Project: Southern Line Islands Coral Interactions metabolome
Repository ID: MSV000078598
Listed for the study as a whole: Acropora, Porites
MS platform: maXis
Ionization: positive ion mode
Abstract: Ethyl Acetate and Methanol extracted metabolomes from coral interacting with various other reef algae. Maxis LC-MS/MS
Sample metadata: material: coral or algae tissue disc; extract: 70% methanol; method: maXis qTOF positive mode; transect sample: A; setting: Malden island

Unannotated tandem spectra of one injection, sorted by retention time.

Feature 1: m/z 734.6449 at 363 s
|M/Z|RelativeIntensity|
|:-:|:-:|
|253.142|4|
|369.736|4|
|383.783|4|
|437.304|100|
|437.364|9|
|438.308|24|
|439.317|12|
|441.131|4|
|577.384|5|

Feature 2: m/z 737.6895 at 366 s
|M/Z|RelativeIntensity|
|:-:|:-:|
|125.092|14|
|167.154|12|
|217.178|13|
|293.150|11|
|301.137|11|
|302.219|12|
|321.248|11|
|334.070|12|
|364.192|11|
|381.743|16|
|422.412|12|
|501.306|11|
|534.400|11|
|537.146|14|
|549.368|12|
|654.015|14|
|694.999|15|
|737.691|100|

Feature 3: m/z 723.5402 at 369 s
|M/Z|RelativeIntensity|
|:-:|:-:|
|119.114|9|
|129.103|9|
|286.309|10|
|302.718|9|
|311.318|10|
|358.251|16|
|365.078|11|
|371.081|9|
|384.798|11|
|392.276|10|
|403.370|12|
|441.223|9|
|532.400|9|
|573.245|9|
|609.363|9|
|630.364|13|
|721.540|10|
|723.539|100|

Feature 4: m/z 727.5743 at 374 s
|M/Z|RelativeIntensity|
|:-:|:-:|
|127.072|49|
|143.117|61|
|161.168|69|
|163.107|83|
|173.175|72|
|175.195|63|
|179.159|51|
|185.182|100|
|187.194|82|
|197.179|47|
|199.199|66|
|227.238|57|
|311.311|68|
|311.315|59|
|352.134|49|
|385.375|45|
|404.409|46|
|405.249|46|

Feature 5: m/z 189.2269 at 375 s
|M/Z|RelativeIntensity|
|:-:|:-:|
|92.075|48|
|106.092|100|
|121.111|50|
|125.075|50|
|126.994|45|
|129.001|45|
|137.095|50|
|146.145|55|
|148.149|44|
|150.130|51|
|150.992|50|
|156.125|67|
|161.176|57|
|162.170|61|
|168.023|46|
|171.159|54|
|176.184|55|
|177.185|45|

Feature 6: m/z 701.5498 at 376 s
|M/Z|RelativeIntensity|
|:-:|:-:|
|195.148|23|
|241.235|21|
|271.269|22|
|347.269|22|
|359.331|21|
|391.255|22|
|391.358|30|
|393.369|22|
|403.420|22|
|407.267|22|
|431.002|20|
|431.353|21|
|437.331|20|
|438.289|21|
|501.471|21|
|529.556|27|
|567.611|22|
|701.550|100|

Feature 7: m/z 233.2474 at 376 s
|M/Z|RelativeIntensity|
|:-:|:-:|
|101.977|34|
|117.013|38|
|117.103|40|
|120.984|34|
|128.097|36|
|135.147|42|
|145.100|43|
|152.980|35|
|159.154|66|
|174.186|44|
|183.035|36|
|189.174|41|
|190.177|34|
|199.200|71|
|205.212|40|
|214.931|44|
|217.212|100|
|233.247|89|

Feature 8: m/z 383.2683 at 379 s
|M/Z|RelativeIntensity|
|:-:|:-:|
|115.029|23|
|146.049|24|
|156.075|38|
|159.034|26|
|183.169|23|
|201.054|33|
|221.173|40|
|228.114|43|
|229.118|24|
|293.130|33|
|302.221|63|
|302.726|35|
|303.215|23|
|311.145|47|
|367.289|39|
|374.264|24|
|381.232|49|
|383.268|100|

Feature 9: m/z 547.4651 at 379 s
|M/Z|RelativeIntensity|
|:-:|:-:|
|84.108|28|
|119.115|27|
|132.123|27|
|145.136|29|
|184.116|100|
|187.135|35|
|205.800|27|
|211.180|28|
|261.208|32|
|274.719|27|
|275.108|41|
|277.208|30|
|368.990|31|
|383.300|31|
|476.173|28|
|489.425|27|
|505.342|31|
|545.486|47|

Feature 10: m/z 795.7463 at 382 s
|M/Z|RelativeIntensity|
|:-:|:-:|
|267.183|9|
|306.156|10|
|351.287|9|
|371.246|9|
|376.310|9|
|385.368|12|
|390.386|10|
|422.400|10|
|439.324|11|
|450.376|10|
|465.020|9|
|524.676|13|
|528.476|9|
|569.021|11|
|576.930|13|
|589.451|9|
|673.548|9|
|795.746|100|

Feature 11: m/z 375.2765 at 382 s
|M/Z|RelativeIntensity|
|:-:|:-:|
|97.096|54|
|109.127|82|
|117.103|47|
|133.132|79|
|157.046|52|
|161.070|50|
|174.138|60|
|188.149|46|
|199.209|47|
|211.122|46|
|229.130|59|
|272.197|53|
|277.149|46|
|291.224|52|
|295.164|100|
|329.151|49|
|350.675|51|
|373.332|47|

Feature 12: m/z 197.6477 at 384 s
|M/Z|RelativeIntensity|
|:-:|:-:|
|110.038|18|
|117.002|17|
|138.104|30|
|139.092|18|
|146.102|20|
|146.147|17|
|147.110|48|
|148.103|19|
|150.110|29|
|156.118|99|
|157.001|23|
|159.117|21|
|165.124|100|
|166.132|17|
|168.119|75|
|172.142|35|
|175.018|28|
|177.131|57|

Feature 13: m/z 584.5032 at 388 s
|M/Z|RelativeIntensity|
|:-:|:-:|
|113.125|11|
|144.114|9|
|171.157|9|
|189.130|9|
|277.222|13|
|283.146|12|
|301.269|9|
|325.263|11|
|337.294|10|
|362.742|10|
|401.334|13|
|437.356|9|
|459.359|9|
|481.372|20|
|525.413|100|
|526.415|21|
|527.414|12|
|582.524|15|

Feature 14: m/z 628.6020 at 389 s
|M/Z|RelativeIntensity|
|:-:|:-:|
|104.134|30|
|301.217|13|
|310.157|11|
|319.260|8|
|329.151|10|
|334.288|8|
|351.302|9|
|361.330|9|
|365.225|9|
|369.285|8|
|522.881|9|
|523.199|9|
|561.435|14|
|592.417|9|
|610.585|100|
|611.589|53|
|612.596|16|
|626.551|11|

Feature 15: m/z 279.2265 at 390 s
|M/Z|RelativeIntensity|
|:-:|:-:|
|93.893|15|
|99.004|17|
|104.128|15|
|111.000|21|
|119.050|15|
|121.134|17|
|131.034|64|
|149.060|33|
|150.067|18|
|150.125|15|
|153.969|15|
|156.073|14|
|167.074|17|
|169.074|15|
|196.142|16|
|224.183|100|
|227.083|14|
|245.102|16|

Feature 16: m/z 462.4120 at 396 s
|M/Z|RelativeIntensity|
|:-:|:-:|
|136.962|12|
|153.857|11|
|164.051|10|
|177.037|74|
|182.099|13|
|227.148|12|
|276.725|11|
|282.199|11|
|286.276|10|
|300.319|10|
|342.354|16|
|397.878|12|
|399.229|11|
|401.341|29|
|417.340|44|
|418.351|16|
|419.358|100|
|420.363|37|

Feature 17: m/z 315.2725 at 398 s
|M/Z|RelativeIntensity|
|:-:|:-:|
|62.978|44|
|102.114|50|
|107.110|44|
|109.127|48|
|113.019|100|
|114.028|49|
|125.028|43|
|133.134|42|
|136.968|52|
|137.137|41|
|160.124|43|
|181.005|47|
|184.121|42|
|203.227|44|
|225.923|45|
|228.993|46|
|229.036|49|
|275.049|47|

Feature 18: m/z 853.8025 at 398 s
|M/Z|RelativeIntensity|
|:-:|:-:|
|104.134|52|
|147.945|24|
|227.028|25|
|347.340|25|
|377.376|30|
|442.968|24|
|462.423|24|
|491.395|27|
|497.397|22|
|512.501|24|
|518.445|60|
|518.477|27|
|549.543|21|
|579.960|24|
|617.685|27|
|705.364|21|
|757.421|25|
|853.802|100|

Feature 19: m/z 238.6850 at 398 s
|M/Z|RelativeIntensity|
|:-:|:-:|
|99.000|36|
|107.076|41|
|118.947|35|
|136.965|61|
|139.144|35|
|152.117|37|
|154.981|100|
|160.094|45|
|163.095|39|
|174.987|35|
|175.122|32|
|175.987|47|
|184.159|44|
|185.111|32|
|186.177|41|
|197.021|35|
|213.218|41|
|220.118|37|

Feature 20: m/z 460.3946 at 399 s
|M/Z|RelativeIntensity|
|:-:|:-:|
|104.133|21|
|120.993|39|
|177.039|48|
|230.195|70|
|261.111|20|
|286.274|100|
|287.279|23|
|337.714|19|
|339.368|22|
|342.347|76|
|401.334|22|
|405.331|28|
|417.341|31|
|419.356|78|
|420.359|31|
|423.354|25|
|458.461|36|
|458.497|28|

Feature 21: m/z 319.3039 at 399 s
|M/Z|RelativeIntensity|
|:-:|:-:|
|104.129|100|
|107.112|52|
|111.075|51|
|113.025|52|
|115.027|52|
|139.064|50|
|167.054|44|
|174.025|46|
|177.997|45|
|179.020|43|
|184.121|48|
|185.125|47|
|193.004|47|
|205.032|48|
|209.200|47|
|227.016|47|
|288.709|46|
|314.117|57|

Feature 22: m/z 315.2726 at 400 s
|M/Z|RelativeIntensity|
|:-:|:-:|
|113.017|50|
|120.114|52|
|133.111|52|
|136.969|99|
|139.067|52|
|145.984|55|
|151.154|69|
|181.001|60|
|184.116|100|
|185.052|58|
|199.015|59|
|217.025|51|
|240.049|58|
|250.082|59|
|255.007|53|
|255.074|51|
|285.290|55|
|301.061|51|

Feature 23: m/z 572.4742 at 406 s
|M/Z|RelativeIntensity|
|:-:|:-:|
|104.132|18|
|107.110|9|
|113.046|7|
|166.982|6|
|173.070|7|
|184.121|14|
|270.237|7|
|313.359|7|
|314.368|7|
|389.404|15|
|423.333|11|
|445.382|100|
|446.383|23|
|486.343|7|
|496.381|7|
|504.473|45|
|505.475|20|
|534.970|6|

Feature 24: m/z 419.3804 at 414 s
|M/Z|RelativeIntensity|
|:-:|:-:|
|113.017|13|
|120.992|12|
|126.116|14|
|135.059|13|
|195.148|12|
|203.090|12|
|209.099|14|
|259.178|12|
|260.712|14|
|269.727|14|
|293.207|19|
|305.248|13|
|365.321|12|
|389.369|13|
|389.393|27|
|394.305|14|
|411.165|13|
|419.382|100|

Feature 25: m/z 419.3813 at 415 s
|M/Z|RelativeIntensity|
|:-:|:-:|
|95.112|10|
|109.132|10|
|115.115|13|
|184.114|10|
|262.957|10|
|290.226|13|
|293.203|15|
|296.335|11|
|310.662|11|
|340.261|11|
|361.360|11|
|362.310|12|
|366.250|14|
|389.364|10|
|390.445|12|
|402.377|11|
|417.420|11|
|419.383|100|

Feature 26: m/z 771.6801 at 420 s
|M/Z|RelativeIntensity|
|:-:|:-:|
|227.010|11|
|294.262|13|
|357.270|13|
|371.050|16|
|375.357|12|
|389.305|14|
|394.471|13|
|419.286|12|
|420.349|12|
|442.277|15|
|461.255|19|
|477.342|11|
|651.929|11|
|654.804|13|
|662.907|15|
|725.649|16|
|769.703|14|
|771.682|100|

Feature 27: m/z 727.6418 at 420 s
|M/Z|RelativeIntensity|
|:-:|:-:|
|150.137|10|
|208.234|13|
|219.197|13|
|254.086|11|
|287.051|10|
|293.238|13|
|351.376|13|
|363.251|10|
|365.294|12|
|375.337|14|
|376.337|18|
|379.299|10|
|455.274|12|
|516.476|14|
|537.261|11|
|582.316|12|
|725.554|13|
|727.643|100|

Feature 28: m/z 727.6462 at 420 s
|M/Z|RelativeIntensity|
|:-:|:-:|
|104.131|7|
|115.102|5|
|147.157|6|
|174.112|6|
|175.193|6|
|261.153|5|
|331.934|5|
|355.365|5|
|374.325|5|
|376.344|19|
|391.279|6|
|392.401|5|
|407.311|6|
|438.393|6|
|446.969|6|
|494.489|6|
|658.446|7|
|727.643|100|

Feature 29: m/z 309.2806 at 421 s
|M/Z|RelativeIntensity|
|:-:|:-:|
|104.130|67|
|105.098|41|
|107.103|39|
|120.107|36|
|134.100|42|
|136.970|43|
|149.051|39|
|162.986|100|
|166.103|72|
|167.170|37|
|184.117|56|
|188.977|53|
|198.970|40|
|199.016|61|
|211.021|40|
|212.034|37|
|229.030|38|
|292.288|42|

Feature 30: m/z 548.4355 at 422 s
|M/Z|RelativeIntensity|
|:-:|:-:|
|120.997|20|
|121.130|21|
|195.050|36|
|208.048|70|
|239.146|24|
|279.223|34|
|291.305|37|
|293.246|21|
|340.078|19|
|341.387|51|
|342.397|28|
|375.731|25|
|381.381|23|
|445.376|27|
|461.381|100|
|462.382|32|
|463.388|21|
|525.433|19|

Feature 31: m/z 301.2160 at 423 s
|M/Z|RelativeIntensity|
|:-:|:-:|
|101.975|15|
|104.132|23|
|118.951|23|
|120.116|16|
|122.002|16|
|125.029|23|
|131.075|17|
|132.075|17|
|135.117|15|
|136.962|100|
|147.001|17|
|154.977|29|
|161.032|15|
|170.028|18|
|184.041|16|
|212.022|16|
|224.107|16|
|244.112|17|

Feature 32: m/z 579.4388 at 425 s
|M/Z|RelativeIntensity|
|:-:|:-:|
|104.132|27|
|141.131|16|
|155.048|22|
|237.165|16|
|282.958|19|
|301.216|100|
|301.258|17|
|301.282|17|
|302.220|48|
|310.248|17|
|388.296|16|
|473.376|17|
|478.382|16|
|515.366|17|
|534.455|16|
|576.564|25|
|576.997|20|
|577.477|22|

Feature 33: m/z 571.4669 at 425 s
|M/Z|RelativeIntensity|
|:-:|:-:|
|104.134|28|
|121.133|15|
|124.115|16|
|133.118|28|
|215.228|15|
|247.292|14|
|291.303|18|
|293.243|93|
|294.253|20|
|301.215|100|
|302.224|20|
|319.231|16|
|459.448|14|
|473.887|14|
|483.368|23|
|484.387|14|
|552.468|14|
|571.466|15|

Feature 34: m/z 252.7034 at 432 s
|M/Z|RelativeIntensity|
|:-:|:-:|
|79.093|9|
|118.951|27|
|119.957|9|
|120.968|9|
|136.963|100|
|139.979|9|
|143.098|10|
|154.979|43|
|162.990|13|
|172.993|22|
|174.146|9|
|175.130|10|
|176.984|9|
|177.007|9|
|177.129|10|
|194.092|9|
|197.177|13|
|251.154|12|

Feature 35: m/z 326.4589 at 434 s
|M/Z|RelativeIntensity|
|:-:|:-:|
|109.125|29|
|121.049|33|
|129.077|34|
|136.966|100|
|142.130|36|
|154.977|30|
|162.986|32|
|181.165|39|
|181.974|33|
|184.118|35|
|203.190|34|
|205.098|32|
|211.021|34|
|221.185|31|
|226.016|34|
|247.119|30|
|286.030|32|
|321.358|41|

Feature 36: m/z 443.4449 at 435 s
|M/Z|RelativeIntensity|
|:-:|:-:|
|106.098|5|
|145.117|5|
|149.156|5|
|157.134|6|
|161.141|7|
|172.992|5|
|177.150|7|
|179.151|6|
|181.163|8|
|213.079|6|
|236.185|9|
|237.162|5|
|243.183|7|
|276.189|5|
|383.389|10|
|389.339|12|
|441.418|9|
|443.444|100|

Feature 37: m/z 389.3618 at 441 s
|M/Z|RelativeIntensity|
|:-:|:-:|
|104.137|54|
|106.088|50|
|118.120|67|
|148.148|71|
|149.060|51|
|149.133|56|
|158.131|55|
|159.156|100|
|160.992|55|
|176.149|98|
|194.165|77|
|212.173|52|
|216.156|51|
|274.705|61|
|274.734|56|
|331.227|51|
|387.395|73|
|389.360|98|

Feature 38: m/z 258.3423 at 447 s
|M/Z|RelativeIntensity|
|:-:|:-:|
|96.108|25|
|97.993|23|
|105.049|31|
|118.951|23|
|127.037|29|
|129.080|23|
|129.096|28|
|135.151|25|
|136.965|100|
|153.986|23|
|155.122|24|
|157.981|25|
|168.118|32|
|169.968|26|
|195.029|28|
|198.974|28|
|213.029|32|
|256.274|27|

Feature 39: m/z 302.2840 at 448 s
|M/Z|RelativeIntensity|
|:-:|:-:|
|102.948|34|
|113.019|55|
|113.033|30|
|118.951|41|
|135.951|30|
|136.966|100|
|154.979|64|
|156.073|32|
|158.083|42|
|177.000|35|
|177.119|33|
|181.003|30|
|184.949|30|
|197.132|30|
|211.018|30|
|214.995|57|
|240.102|37|
|258.077|35|

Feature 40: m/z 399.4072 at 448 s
|M/Z|RelativeIntensity|
|:-:|:-:|
|101.001|7|
|109.125|6|
|121.021|8|
|123.108|7|
|147.148|6|
|149.168|6|
|153.091|10|
|157.099|7|
|167.126|6|
|225.224|7|
|259.166|6|
|269.286|7|
|279.191|8|
|332.344|8|
|364.389|8|
|368.306|7|
|397.310|6|
|399.408|100|

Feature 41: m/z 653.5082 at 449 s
|M/Z|RelativeIntensity|
|:-:|:-:|
|161.174|20|
|376.337|30|
|376.412|22|
|381.338|20|
|388.347|20|
|459.380|20|
|501.364|20|
|504.328|20|
|550.319|39|
|575.452|58|
|576.458|31|
|591.480|21|
|592.487|29|
|593.478|34|
|635.489|58|
|636.490|29|
|637.517|21|
|653.510|100|

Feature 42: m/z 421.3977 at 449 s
|M/Z|RelativeIntensity|
|:-:|:-:|
|123.148|29|
|131.039|24|
|135.073|22|
|157.056|24|
|167.149|23|
|194.151|31|
|228.991|22|
|245.230|25|
|250.206|57|
|272.720|28|
|309.274|31|
|332.288|22|
|403.381|100|
|404.032|22|
|404.386|47|
|419.289|31|
|419.386|29|
|421.392|23|

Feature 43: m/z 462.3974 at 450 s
|M/Z|RelativeIntensity|
|:-:|:-:|
|121.091|43|
|162.169|36|
|163.148|59|
|181.165|81|
|190.172|64|
|202.168|40|
|208.184|77|
|226.198|46|
|230.175|41|
|249.197|41|
|266.206|38|
|290.206|38|
|350.246|51|
|351.249|36|
|392.256|42|
|400.342|82|
|460.386|62|
|462.400|100|

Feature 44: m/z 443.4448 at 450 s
|M/Z|RelativeIntensity|
|:-:|:-:|
|109.125|10|
|125.028|21|
|131.121|10|
|141.147|10|
|144.138|12|
|164.959|10|
|181.170|11|
|183.105|10|
|189.204|10|
|238.092|12|
|252.230|10|
|267.264|12|
|279.227|15|
|284.242|11|
|328.707|14|
|373.254|10|
|384.349|10|
|443.448|100|

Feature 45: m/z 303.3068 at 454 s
|M/Z|RelativeIntensity|
|:-:|:-:|
|95.108|61|
|105.095|100|
|109.055|45|
|109.128|54|
|115.081|52|
|117.100|49|
|120.123|41|
|131.120|62|
|133.134|73|
|135.148|65|
|143.067|42|
|145.138|78|
|147.152|71|
|163.188|62|
|169.142|64|
|175.189|82|
|191.153|50|
|201.217|64|

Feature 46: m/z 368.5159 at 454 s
|M/Z|RelativeIntensity|
|:-:|:-:|
|107.114|73|
|131.128|60|
|153.093|55|
|167.144|65|
|172.059|66|
|175.198|66|
|176.150|100|
|179.183|52|
|191.069|67|
|194.184|58|
|205.104|53|
|233.160|55|
|245.149|57|
|289.254|67|
|293.170|60|
|293.215|53|
|302.296|56|
|313.158|60|

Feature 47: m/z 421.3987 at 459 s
|M/Z|RelativeIntensity|
|:-:|:-:|
|103.074|43|
|113.014|38|
|121.126|39|
|125.164|41|
|137.135|38|
|137.165|41|
|191.065|43|
|207.196|43|
|221.117|49|
|235.201|40|
|251.203|46|
|305.286|38|
|309.192|49|
|313.351|42|
|339.267|37|
|361.368|59|
|403.383|100|
|419.375|42|

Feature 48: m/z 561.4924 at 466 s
|M/Z|RelativeIntensity|
|:-:|:-:|
|108.115|33|
|115.108|32|
|121.135|35|
|200.196|33|
|227.016|35|
|228.200|32|
|256.178|34|
|285.293|35|
|289.745|33|
|345.314|50|
|367.316|41|
|371.717|36|
|404.100|35|
|479.471|38|
|501.453|100|
|502.464|52|
|559.521|49|
|561.492|91|

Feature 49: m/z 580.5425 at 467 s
|M/Z|RelativeIntensity|
|:-:|:-:|
|149.129|16|
|165.173|15|
|174.154|100|
|189.234|18|
|207.233|20|
|209.130|17|
|211.148|15|
|223.164|15|
|231.210|18|
|254.139|30|
|258.170|16|
|268.235|15|
|279.191|18|
|283.239|15|
|361.262|15|
|519.563|15|
|577.493|20|
|580.546|40|

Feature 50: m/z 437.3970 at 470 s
|M/Z|RelativeIntensity|
|:-:|:-:|
|104.135|8|
|111.103|8|
|123.075|7|
|175.119|8|
|177.095|7|
|198.134|7|
|221.167|17|
|226.064|8|
|293.235|8|
|303.269|7|
|349.286|13|
|375.395|8|
|385.364|11|
|388.975|7|
|403.381|100|
|404.216|7|
|404.386|22|
|435.376|9|

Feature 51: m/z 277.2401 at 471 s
|M/Z|RelativeIntensity|
|:-:|:-:|
|143.117|86|
|145.126|57|
|157.137|77|
|168.136|59|
|169.141|100|
|171.166|71|
|174.113|67|
|182.157|81|
|183.162|88|
|185.142|63|
|188.116|58|
|207.196|55|
|209.146|87|
|219.200|59|
|228.750|59|
|249.183|56|
|270.208|55|
|277.243|74|

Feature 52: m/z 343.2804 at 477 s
|M/Z|RelativeIntensity|
|:-:|:-:|
|95.114|13|
|113.017|25|
|119.113|18|
|122.134|11|
|125.023|17|
|135.150|16|
|152.047|10|
|153.063|11|
|165.061|25|
|190.161|12|
|197.247|11|
|199.109|11|
|213.215|11|
|223.117|11|
|240.295|11|
|281.190|18|
|313.225|11|
|343.278|100|

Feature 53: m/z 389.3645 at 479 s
|M/Z|RelativeIntensity|
|:-:|:-:|
|65.973|19|
|148.146|14|
|149.059|26|
|171.010|17|
|187.023|16|
|237.147|15|
|245.186|15|
|249.252|17|
|263.254|15|
|297.233|15|
|306.139|14|
|309.222|15|
|328.303|16|
|343.281|100|
|344.283|44|
|361.289|36|
|361.323|16|
|362.299|20|

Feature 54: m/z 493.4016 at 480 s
|M/Z|RelativeIntensity|
|:-:|:-:|
|121.093|36|
|139.113|46|
|165.095|25|
|165.131|35|
|167.113|76|
|183.110|48|
|185.126|72|
|207.126|36|
|237.172|28|
|369.313|25|
|381.249|46|
|383.270|26|
|433.359|24|
|435.380|75|
|439.340|32|
|491.464|28|
|491.510|27|
|493.402|100|

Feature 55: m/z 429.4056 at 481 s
|M/Z|RelativeIntensity|
|:-:|:-:|
|113.027|50|
|133.136|76|
|139.170|50|
|148.117|51|
|155.107|65|
|161.169|54|
|175.151|51|
|178.153|50|
|179.188|52|
|189.141|56|
|223.206|52|
|230.183|52|
|247.232|64|
|316.973|80|
|331.293|61|
|343.280|65|
|427.838|74|
|429.411|100|

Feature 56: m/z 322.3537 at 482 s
|M/Z|RelativeIntensity|
|:-:|:-:|
|92.081|72|
|105.100|75|
|112.012|76|
|117.105|65|
|121.131|100|
|129.019|67|
|130.108|71|
|136.154|69|
|148.052|76|
|153.058|68|
|165.066|76|
|170.061|74|
|178.105|74|
|191.032|74|
|200.047|86|
|233.143|76|
|291.323|71|
|296.249|69|

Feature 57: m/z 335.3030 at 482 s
|M/Z|RelativeIntensity|
|:-:|:-:|
|64.031|16|
|95.093|14|
|97.092|20|
|105.106|14|
|141.086|14|
|147.164|18|
|149.129|15|
|153.115|15|
|181.142|16|
|193.153|14|
|197.060|14|
|209.149|14|
|224.184|100|
|225.187|22|
|243.149|25|
|250.158|14|
|317.296|14|
|319.288|14|

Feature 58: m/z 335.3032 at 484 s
|M/Z|RelativeIntensity|
|:-:|:-:|
|55.914|38|
|97.096|34|
|105.095|40|
|108.076|34|
|122.147|46|
|124.077|37|
|147.152|39|
|149.168|38|
|150.125|40|
|162.174|39|
|168.069|100|
|191.186|37|
|193.129|41|
|224.184|71|
|225.146|34|
|225.190|60|
|239.146|47|
|273.167|36|

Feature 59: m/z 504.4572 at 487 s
|M/Z|RelativeIntensity|
|:-:|:-:|
|151.113|22|
|163.025|18|
|179.115|47|
|197.126|53|
|219.064|21|
|234.172|19|
|236.188|43|
|239.155|24|
|254.204|27|
|388.337|39|
|392.304|60|
|429.364|25|
|444.419|94|
|445.427|40|
|489.423|20|
|501.484|32|
|502.442|23|
|504.456|100|

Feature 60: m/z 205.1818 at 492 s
|M/Z|RelativeIntensity|
|:-:|:-:|
|79.951|39|
|105.094|30|
|106.092|100|
|107.107|36|
|115.083|27|
|118.100|36|
|120.110|14|
|134.031|33|
|147.812|23|
|149.149|34|
|157.124|24|
|165.076|25|
|169.064|44|
|181.058|40|
|184.046|30|
|189.086|20|
|191.222|33|
|199.099|38|

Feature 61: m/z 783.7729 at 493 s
|M/Z|RelativeIntensity|
|:-:|:-:|
|184.120|13|
|376.413|6|
|385.367|7|
|401.356|6|
|403.382|100|
|404.386|27|
|404.428|9|
|405.388|9|
|421.363|4|
|455.368|4|

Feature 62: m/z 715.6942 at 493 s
|M/Z|RelativeIntensity|
|:-:|:-:|
|335.304|9|
|385.370|15|
|403.381|100|
|404.388|23|
|405.387|8|
|405.423|4|
|433.373|4|

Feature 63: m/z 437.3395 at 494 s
|M/Z|RelativeIntensity|
|:-:|:-:|
|113.029|84|
|123.150|42|
|167.054|38|
|167.136|43|
|193.023|39|
|208.059|41|
|210.111|45|
|225.038|43|
|230.210|42|
|230.980|39|
|233.170|41|
|239.115|100|
|241.216|39|
|257.131|62|
|275.138|72|
|276.152|64|
|335.341|46|
|397.437|52|

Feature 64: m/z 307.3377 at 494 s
|M/Z|RelativeIntensity|
|:-:|:-:|
|60.018|37|
|91.077|37|
|97.126|42|
|104.133|39|
|105.051|42|
|107.114|37|
|109.127|100|
|118.945|37|
|121.130|58|
|123.153|47|
|133.028|38|
|133.132|43|
|167.041|40|
|175.187|36|
|184.120|50|
|187.194|43|
|193.006|37|
|237.242|42|

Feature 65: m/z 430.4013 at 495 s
|M/Z|RelativeIntensity|
|:-:|:-:|
|50.914|18|
|123.077|18|
|127.104|16|
|138.071|16|
|197.163|16|
|202.209|16|
|235.113|20|
|239.120|20|
|254.210|17|
|257.751|18|
|296.122|16|
|318.248|100|
|319.249|23|
|337.356|16|
|339.375|26|
|375.314|15|
|403.368|18|
|430.404|95|

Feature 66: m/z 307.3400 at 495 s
|M/Z|RelativeIntensity|
|:-:|:-:|
|95.108|88|
|104.131|53|
|107.110|100|
|109.129|73|
|119.110|48|
|133.130|45|
|135.112|43|
|137.167|47|
|145.137|43|
|154.062|49|
|159.156|53|
|178.996|44|
|179.106|48|
|184.119|49|
|194.176|44|
|206.154|53|
|223.155|53|
|243.013|43|

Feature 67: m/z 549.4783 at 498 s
|M/Z|RelativeIntensity|
|:-:|:-:|
|129.105|10|
|136.078|10|
|225.132|34|
|226.135|10|
|234.224|14|
|235.217|11|
|258.215|12|
|276.229|40|
|322.249|10|
|377.287|35|
|378.303|12|
|378.327|19|
|416.380|15|
|437.332|20|
|489.440|33|
|546.514|10|
|547.506|10|
|549.478|100|

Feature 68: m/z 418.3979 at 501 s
|M/Z|RelativeIntensity|
|:-:|:-:|
|138.087|28|
|153.091|24|
|165.171|25|
|179.156|24|
|206.171|25|
|241.114|32|
|264.213|23|
|281.180|29|
|295.280|30|
|304.230|33|
|306.241|65|
|307.247|34|
|328.195|23|
|330.243|24|
|337.294|24|
|351.306|23|
|361.216|26|
|418.397|100|

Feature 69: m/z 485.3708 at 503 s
|M/Z|RelativeIntensity|
|:-:|:-:|
|116.067|50|
|119.115|50|
|137.090|75|
|138.132|45|
|164.121|47|
|166.211|55|
|194.142|49|
|237.173|82|
|267.190|60|
|313.227|45|
|347.238|46|
|348.743|46|
|447.502|63|
|482.427|51|
|482.651|100|
|483.356|51|
|483.483|86|
|483.653|73|

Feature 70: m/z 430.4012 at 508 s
|M/Z|RelativeIntensity|
|:-:|:-:|
|121.095|4|
|262.175|3|
|303.269|3|
|318.247|76|
|319.251|18|
|320.251|3|
|339.367|3|
|374.325|4|
|428.445|3|
|430.401|100|

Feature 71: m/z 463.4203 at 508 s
|M/Z|RelativeIntensity|
|:-:|:-:|
|121.135|9|
|149.134|11|
|153.169|10|
|163.154|10|
|172.155|10|
|190.169|28|
|207.113|13|
|209.169|14|
|237.168|15|
|250.211|20|
|306.278|13|
|351.265|68|
|352.273|16|
|443.454|12|
|443.509|13|
|461.390|10|
|461.473|28|
|463.419|100|

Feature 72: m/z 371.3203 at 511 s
|M/Z|RelativeIntensity|
|:-:|:-:|
|110.134|17|
|111.003|30|
|123.112|22|
|130.106|21|
|133.031|18|
|144.174|20|
|161.166|17|
|195.173|18|
|221.141|40|
|227.184|22|
|229.135|18|
|245.158|18|
|257.184|17|
|271.197|20|
|273.200|23|
|282.185|18|
|301.179|18|
|371.318|100|

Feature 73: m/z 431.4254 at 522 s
|M/Z|RelativeIntensity|
|:-:|:-:|
|113.082|43|
|123.028|44|
|135.019|43|
|141.088|48|
|147.114|40|
|159.005|62|
|169.094|50|
|183.145|51|
|199.195|40|
|251.106|47|
|305.248|46|
|319.268|39|
|346.372|47|
|359.342|49|
|365.328|100|
|391.413|44|
|429.437|64|
|431.427|49|

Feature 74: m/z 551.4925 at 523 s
|M/Z|RelativeIntensity|
|:-:|:-:|
|104.129|20|
|105.094|13|
|105.137|16|
|185.124|50|
|225.131|39|
|226.132|14|
|239.196|18|
|269.168|19|
|281.198|15|
|377.276|19|
|378.330|15|
|437.326|23|
|438.330|16|
|439.337|44|
|489.447|16|
|549.479|72|
|549.592|13|
|551.493|100|
